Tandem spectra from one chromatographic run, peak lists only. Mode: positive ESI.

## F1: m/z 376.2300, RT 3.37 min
**Small peaks (0-10%)** 299.194
**Mid-size peaks (10-50%)** 358.127,341.260,209.093,191.168,157.026,113.021,99.040,97.092
**Big peaks (50-100%)** 359.156

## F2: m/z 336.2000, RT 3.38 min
**Mid-size peaks (10-50%)** 319.249,272.046,244.233,177.061,131.070
**Big peaks (50-100%)** 318.245,318.210,204.138,123.081,97.065

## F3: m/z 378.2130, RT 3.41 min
**Mid-size peaks (10-50%)** 361.250,360.190,343.209,157.084,123.119,115.128,113.120,99.130,97.042
**Big peaks (50-100%)** 378.210

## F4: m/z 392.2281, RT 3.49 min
**Mid-size peaks (10-50%)** 357.172,356.226,262.162,157.072,114.986,113.040,111.112,99.098
**Big peaks (50-100%)** 375.141,374.266

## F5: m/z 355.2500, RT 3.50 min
**Mid-size peaks (10-50%)** 241.183,221.166,213.178,135.124,107.104,99.109,97.092
**Big peaks (50-100%)** 337.253,231.197,115.097

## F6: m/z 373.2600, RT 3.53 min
**Big peaks (50-100%)** 373.256,296.049,295.056,178.032

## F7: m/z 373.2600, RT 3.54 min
**Mid-size peaks (10-50%)** 356.304,327.275
**Big peaks (50-100%)** 355.269

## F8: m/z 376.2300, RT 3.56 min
**Small peaks (0-10%)** 338.188,169.071
**Mid-size peaks (10-50%)** 376.234,358.239,341.100,157.068,113.095,99.038,97.088
**Big peaks (50-100%)** 359.209

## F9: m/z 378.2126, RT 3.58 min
**Mid-size peaks (10-50%)** 318.244,248.172,141.080,123.167,113.050
**Big peaks (50-100%)** 361.147,360.210,157.182,115.119,97.084

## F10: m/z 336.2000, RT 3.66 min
**Small peaks (0-10%)** 290.273,285.277,115.102
**Mid-size peaks (10-50%)** 319.138,301.248,300.238,278.300,276.323,222.154
**Big peaks (50-100%)** 318.203

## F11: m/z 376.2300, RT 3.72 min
**Small peaks (0-10%)** 169.131,123.155,113.098,111.069
**Mid-size peaks (10-50%)** 358.242,341.164,156.980,99.026,97.073
**Big peaks (50-100%)** 359.166

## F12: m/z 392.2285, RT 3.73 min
**Mid-size peaks (10-50%)** 357.194,341.098,332.275,157.014,113.041,99.133,97.027
**Big peaks (50-100%)** 392.229,375.231,374.198

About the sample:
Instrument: LTQ Velos ETD
Run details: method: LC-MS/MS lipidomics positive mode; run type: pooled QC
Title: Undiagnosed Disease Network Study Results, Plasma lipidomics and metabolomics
